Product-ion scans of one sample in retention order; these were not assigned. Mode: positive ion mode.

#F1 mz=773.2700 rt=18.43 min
713.4331 100
184.0180 76
185.0234 32
186.1285 17
744.1121 8
756.5864 7
644.9834 7
714.6242 7
712.4479 6
763.6013 6
752.0555 6
755.7366 6
623.3500 5
412.4330 5
371.3681 5
652.3533 5
429.4346 5
587.5253 5
646.0011 5
464.3257 4
649.6789 4
460.1945 3

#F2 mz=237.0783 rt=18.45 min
219.2418 100
223.0955 28
104.0698 14
137.1244 11
179.1719 10
176.9728 9
218.1722 9
163.1351 8
208.0086 5
105.0536 3

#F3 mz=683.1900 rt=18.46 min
237.0793 100
163.0604 30
239.0759 30
238.0799 25
149.0450 12
281.0509 11
221.0830 7
299.0634 6
225.0426 5
311.0988 5
283.0479 5
282.0532 4
357.0677 4
301.0583 4
181.0722 4
165.0573 3

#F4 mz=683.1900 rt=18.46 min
237.0777 100
239.1387 41
238.1295 25
163.0641 11
311.0640 9
313.1670 8
387.1612 7
461.1263 7
542.5126 7
459.2171 6
207.0512 5
460.2545 5
640.5325 5
312.1577 4
385.1985 3

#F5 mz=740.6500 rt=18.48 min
183.9565 100
184.9631 25
722.5684 15
185.9676 9
710.6337 9

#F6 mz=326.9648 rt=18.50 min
309.2511 100
251.0881 86
308.3087 74
174.9719 51
271.3145 38
295.2135 36
89.0263 30
123.0398 30
125.0148 27
265.3308 26
253.0496 26
137.0523 26
179.0331 24
133.0050 24
108.9987 21
177.0818 19
193.0812 17
106.9983 17
156.9887 14
284.0639 11
245.0122 10
126.9413 9

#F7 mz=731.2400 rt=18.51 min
237.0792 100
184.0731 67
238.0797 45
185.0768 11
311.0976 6
312.0983 5
163.0606 3

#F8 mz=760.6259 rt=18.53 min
577.5626 100
701.5560 51
184.0733 28
146.9818 10
185.0770 6
760.6302 5

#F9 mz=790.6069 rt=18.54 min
732.5464 100
184.0362 16
731.5441 12
649.5025 9
741.0706 7
730.5272 5

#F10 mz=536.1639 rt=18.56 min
281.0510 100
299.0614 66
415.0367 53
149.0448 51
344.9763 15
341.0173 15
221.0843 14
147.0655 14
326.9653 13
359.0286 11
223.0635 10
167.0553 6
503.1067 4
239.0949 3
225.0429 3

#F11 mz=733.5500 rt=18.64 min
184.0293 100
185.0022 16
684.1699 15

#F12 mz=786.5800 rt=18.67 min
184.0732 100
185.0768 41
186.0777 37
187.0812 8
124.9998 5

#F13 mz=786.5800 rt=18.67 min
184.0002 100
184.9909 45
185.9978 36
743.3881 19
645.5133 14
187.0015 6

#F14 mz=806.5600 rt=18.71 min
746.4873 100
747.4280 49
622.4877 18
745.6390 12
623.4631 8

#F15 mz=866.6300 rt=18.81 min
808.5327 100
817.1282 16
355.1049 12
356.1129 8
816.4874 8
505.1875 5
357.1507 4
429.1753 4
781.4868 4
431.0373 4
831.1585 4

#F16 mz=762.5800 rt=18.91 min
184.0733 100
186.0777 46
185.0769 44
187.0812 10
124.9998 5

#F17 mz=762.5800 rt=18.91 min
184.0322 100
186.0652 56
185.0472 48
187.0417 17

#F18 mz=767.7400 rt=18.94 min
584.4113 100
184.1106 70
669.6532 68
707.7126 27
576.4257 26
397.3274 25
578.6115 19
708.4447 14
529.3865 13
498.8162 12
308.9067 10
749.4230 9
481.9071 9
265.1073 7
577.4794 6
515.3729 6
626.4936 4
710.4561 4

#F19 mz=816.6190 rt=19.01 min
758.5711 100
631.5267 22
675.3852 12
799.4626 7
759.7726 3

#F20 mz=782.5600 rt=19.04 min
722.4772 100
723.4151 36
598.4841 19
184.0255 17
721.6158 12
599.4772 7
597.5311 4

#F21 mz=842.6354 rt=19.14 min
184.0731 100
659.5001 32
146.9819 11
783.4797 4
637.5174 4
400.6815 3
391.3954 3
199.2190 3
675.4404 3

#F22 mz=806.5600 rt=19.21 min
623.5012 100
146.9818 60
747.4934 51
601.5194 32
806.5670 28
184.0733 14
465.2372 4

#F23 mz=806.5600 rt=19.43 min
623.5012 100
747.4934 63
146.9818 44
806.5668 38
601.5195 24

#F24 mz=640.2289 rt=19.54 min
237.0483 100
311.0728 14
371.0687 14
385.0533 7
459.0728 5
355.0476 5

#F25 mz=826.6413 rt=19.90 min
768.5843 100
464.4317 51
767.4871 43
184.0997 35
794.6071 34
603.4788 22
783.5421 22
766.6451 19
808.6691 18
741.5473 17
641.7131 14
795.3887 12
764.6829 11
776.5811 11
478.2850 10
807.4452 10
780.7188 10
651.5745 9
343.2432 9
765.4675 8
559.6447 8
790.9694 8

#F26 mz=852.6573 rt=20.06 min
794.6054 100
835.2678 88
793.4692 80
490.3533 50
767.7268 30
792.8279 28
833.6588 27
768.5668 26
817.5778 22
669.5233 19
818.6301 17
808.5565 15
711.4279 15
432.9853 14
757.7287 14
775.1088 13
820.6346 11
819.3182 11
836.0630 11
770.5748 10
478.3829 9
667.5314 8

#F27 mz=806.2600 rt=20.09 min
237.0793 100
238.0798 28
239.0758 26
311.0979 6

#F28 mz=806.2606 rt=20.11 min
237.0795 100
239.0760 68
238.0801 47
184.0733 20
240.0773 14
241.0715 6
313.0960 5
311.0984 5
163.0602 3

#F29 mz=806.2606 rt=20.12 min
759.1408 100
758.5287 20
237.0040 11
239.0005 10
238.0999 6
748.4188 6
757.4976 3

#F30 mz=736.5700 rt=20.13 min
184.0733 100
185.0769 25
186.0777 11

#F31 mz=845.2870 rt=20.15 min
785.5702 100
786.5261 52
184.1133 26
833.5815 23
464.3954 21
797.3967 15
784.4882 14
832.5995 13
757.5663 9
756.5111 8
661.6617 6
798.6529 6
674.6151 6
759.6872 5
551.5995 5
703.4684 5
490.3170 4
561.7709 4
662.4801 4
479.4318 4
465.5049 4
712.0338 3

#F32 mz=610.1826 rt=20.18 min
355.0699 100
221.0844 35
285.0097 27
281.0512 23
400.9843 19
149.0448 18
299.0616 16
266.9989 14
239.0950 11
415.0368 11
147.0656 6
418.9952 6
344.9768 4
326.9659 4

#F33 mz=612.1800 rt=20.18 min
357.0672 100
355.0696 72
356.0703 47
221.0841 38
149.0447 25
285.0094 21
402.9817 18
281.0508 18
287.0065 16
223.0806 16
283.0481 14
417.0346 14
299.0611 13
239.0948 11
222.0846 11
266.9986 10
301.0588 9
286.0096 9
282.0515 8
268.9955 7
401.9846 7
147.0655 7

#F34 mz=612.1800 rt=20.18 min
357.0723 100
355.0894 63
356.0906 45
579.1034 7
281.1509 5
373.0859 4
221.0831 3
283.0781 3

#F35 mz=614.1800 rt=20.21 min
357.0676 100
359.0653 62
358.0678 44
356.0703 30
221.0844 25
223.0807 25
283.0483 22
287.0065 22
355.0704 20
149.0448 19
404.9798 14
222.0849 14
301.0592 13
402.9822 11
268.9959 11
419.0328 10
281.0510 9
151.0414 9
285.0105 9
286.0086 9
417.0337 9
403.9823 8

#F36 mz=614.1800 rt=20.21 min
356.9839 100
358.9662 67
357.9927 49
356.0195 28
354.9650 21
580.9844 12
373.0352 4
597.2868 4
223.0733 4
220.9821 4
283.0146 4
281.0398 4
285.0308 3

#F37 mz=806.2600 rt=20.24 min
237.0793 100
238.0796 28
239.0757 25
311.0980 6
184.0735 4

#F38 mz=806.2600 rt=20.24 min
757.1755 100
237.0328 16
756.4677 15
239.1257 6
238.1003 4
747.5284 4
755.2505 3

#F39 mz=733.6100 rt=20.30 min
184.0732 100
185.0768 25
186.0775 10

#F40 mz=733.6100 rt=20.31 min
183.9971 100
184.9915 34
715.5832 22
186.0205 12

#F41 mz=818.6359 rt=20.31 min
760.5880 100
759.5329 29
183.9325 14
504.4115 6
676.8820 4

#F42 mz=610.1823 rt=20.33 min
355.0698 100
221.0843 31
285.0096 20
281.0511 20
400.9841 15
149.0448 15
299.0616 13
415.0366 11
266.9988 10
239.0949 10
147.0655 5
418.9940 4
344.9765 3

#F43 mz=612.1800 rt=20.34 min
357.0674 100
355.0693 60
356.0703 38
221.0843 36
149.0447 24
285.0094 20
402.9812 17
281.0510 16
287.0064 15
417.0339 14
223.0806 13
283.0481 12
239.0950 11
299.0611 11
301.0596 10
266.9983 9
222.0848 9
268.9959 7
147.0655 6
282.0507 6
400.9846 6
286.0098 5

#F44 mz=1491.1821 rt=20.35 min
943.5055 100
760.4789 91
731.4993 55
774.4589 10

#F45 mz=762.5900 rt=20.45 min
184.0537 100
185.0352 28
186.0328 10

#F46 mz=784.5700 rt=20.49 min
146.9818 100
600.5041 80
184.0733 77
724.4972 59
601.5073 58
725.5004 56
784.5748 45
578.5227 32
579.5263 22
599.5014 15
577.5192 7
147.9852 7
723.4915 5
148.9861 4

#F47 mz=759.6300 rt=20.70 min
184.0659 100
185.1352 25
741.6506 16
186.0900 9
717.5571 3

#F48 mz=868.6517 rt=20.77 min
810.5872 100
809.4531 63
808.5184 63
502.1935 45
506.3643 21
584.2828 18
683.4538 11
603.4234 7
504.4002 6
265.7781 4
588.3467 4
464.4387 4
585.4935 3
849.7782 3
852.0020 3
465.1403 3
819.2040 3
832.5339 3

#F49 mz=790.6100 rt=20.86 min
184.0732 100
185.0768 40
186.0775 39
187.0812 8
124.9997 4

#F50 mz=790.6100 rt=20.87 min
183.9963 100
185.0229 43
186.0307 42
186.9711 10
649.4287 4

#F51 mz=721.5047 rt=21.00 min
661.5167 100
596.5472 67
184.2332 67
280.7176 62
510.4800 44
269.2449 43
580.3354 42
578.6034 30
343.3377 28
456.5308 27
211.0271 23
495.4847 20
527.5161 17
550.5903 14
685.9352 14
236.0608 12
675.8496 11
625.6715 10
589.7520 8
597.5587 8
184.8427 3

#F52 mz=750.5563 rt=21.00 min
146.9817 100
626.5190 45
604.5378 25
387.2898 18
184.0732 16
625.5154 12
603.5331 10
551.3285 6
95.0847 5
185.0748 4
266.2811 3
128.9665 3
375.3129 3
370.0318 3
147.9857 3
139.8154 3

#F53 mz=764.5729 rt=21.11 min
102.1275 100
387.2893 45
184.0732 22
378.2767 7
185.0767 7
280.2993 6
361.2723 5
186.0777 5
343.1927 5
344.1976 4
119.0854 3

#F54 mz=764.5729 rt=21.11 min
378.1559 100
387.1784 51
404.1984 30
746.4655 22
361.2371 8
623.3727 8
183.9707 6
510.3102 5
747.3287 4
705.4916 3
280.2737 3

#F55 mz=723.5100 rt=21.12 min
625.5328 100
599.4913 89
664.3984 44
723.5091 36
598.5286 35
705.6972 30
184.1281 23
663.4214 21
186.0973 10
603.5422 9
706.5370 8
593.3043 5
704.5765 4
680.6304 4
679.5071 3
687.6925 3
424.2874 3
618.9318 3
185.1133 3
646.6478 3

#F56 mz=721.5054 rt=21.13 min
184.0731 100
185.0769 28
186.0776 15

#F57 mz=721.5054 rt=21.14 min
183.9999 100
185.0004 40
186.0476 21
480.3854 6
703.7288 6
597.4395 6
479.2377 4

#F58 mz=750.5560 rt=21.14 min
626.5270 100
183.9962 50
390.2557 34
707.3247 24
364.2562 21
663.3810 19
361.2711 17
185.0622 13
625.4962 12
609.5824 12
603.6223 9
392.3163 8
387.2879 7
732.5294 7
733.4781 6
608.8543 5
607.3914 4

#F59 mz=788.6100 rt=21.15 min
184.0732 100
185.0768 21
186.0776 7

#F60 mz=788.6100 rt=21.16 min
184.0482 100
185.0320 21
504.3123 6
186.0547 6
745.5072 3
439.2043 3

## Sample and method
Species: Homo sapiens
Instrument: LTQ Velos ETD
Study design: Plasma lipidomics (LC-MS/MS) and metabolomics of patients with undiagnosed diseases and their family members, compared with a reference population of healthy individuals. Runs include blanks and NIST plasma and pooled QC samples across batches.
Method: LC-MS/MS lipidomics, positive mode
Material: blood plasma
Clinical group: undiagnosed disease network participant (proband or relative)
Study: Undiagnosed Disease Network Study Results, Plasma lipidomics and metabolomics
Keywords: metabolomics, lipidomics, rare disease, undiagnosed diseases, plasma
